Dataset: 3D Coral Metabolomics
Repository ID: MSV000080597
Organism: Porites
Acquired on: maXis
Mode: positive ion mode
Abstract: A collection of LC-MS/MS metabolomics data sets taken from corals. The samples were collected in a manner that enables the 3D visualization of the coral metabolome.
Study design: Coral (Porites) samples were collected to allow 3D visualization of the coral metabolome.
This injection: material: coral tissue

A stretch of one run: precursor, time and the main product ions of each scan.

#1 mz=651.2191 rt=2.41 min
157.107 15
189.100 15
278.954 20
337.107 100
337.144 19
338.107 27
416.923 16
449.191 24
480.817 18
591.005 17

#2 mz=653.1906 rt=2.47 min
163.060 14
185.054 15
269.899 15
276.867 16
284.798 14
337.107 100
338.109 35
344.046 15
410.120 14
653.188 12

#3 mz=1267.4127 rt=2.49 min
145.051 43
229.973 15
325.113 100
326.120 18
350.118 23
351.736 15
487.167 58
488.169 31
651.219 13
811.272 18

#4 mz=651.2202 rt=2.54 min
138.026 14
337.014 13
337.104 100
337.146 13
338.107 17
339.101 14
356.182 11
407.010 11
414.111 13
547.099 12

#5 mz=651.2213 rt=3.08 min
84.083 20
137.017 15
167.087 15
235.117 22
253.087 18
336.916 16
337.104 100
338.111 31
375.160 16
520.928 20

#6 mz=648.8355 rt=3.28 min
160.043 10
244.128 10
267.166 9
292.141 12
337.107 100
342.797 9
345.150 9
399.260 10
488.172 9
565.775 9

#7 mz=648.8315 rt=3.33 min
187.111 20
284.125 22
329.196 21
337.104 100
338.109 30
349.142 14
494.229 15
575.242 14
605.334 20
628.821 14

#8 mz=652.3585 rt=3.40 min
200.141 18
234.983 16
284.684 18
318.171 18
337.105 100
338.112 41
367.225 17
395.187 17
462.295 16
650.323 17

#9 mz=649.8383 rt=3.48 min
116.082 10
157.097 10
211.108 10
298.114 10
337.106 100
338.111 18
339.204 10
345.216 10
418.215 10
501.918 10

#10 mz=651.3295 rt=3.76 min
159.079 11
332.131 12
337.107 100
338.106 26
338.674 11
362.225 11
378.699 15
381.213 11
390.176 11
522.198 11

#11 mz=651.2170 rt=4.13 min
99.918 11
136.074 12
309.246 13
337.108 100
338.110 31
423.206 13
445.119 13
490.212 15
496.273 12
544.267 12

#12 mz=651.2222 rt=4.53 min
135.083 15
245.074 14
301.121 13
325.137 14
331.009 14
337.104 100
338.109 32
435.098 14
489.195 13
524.062 14
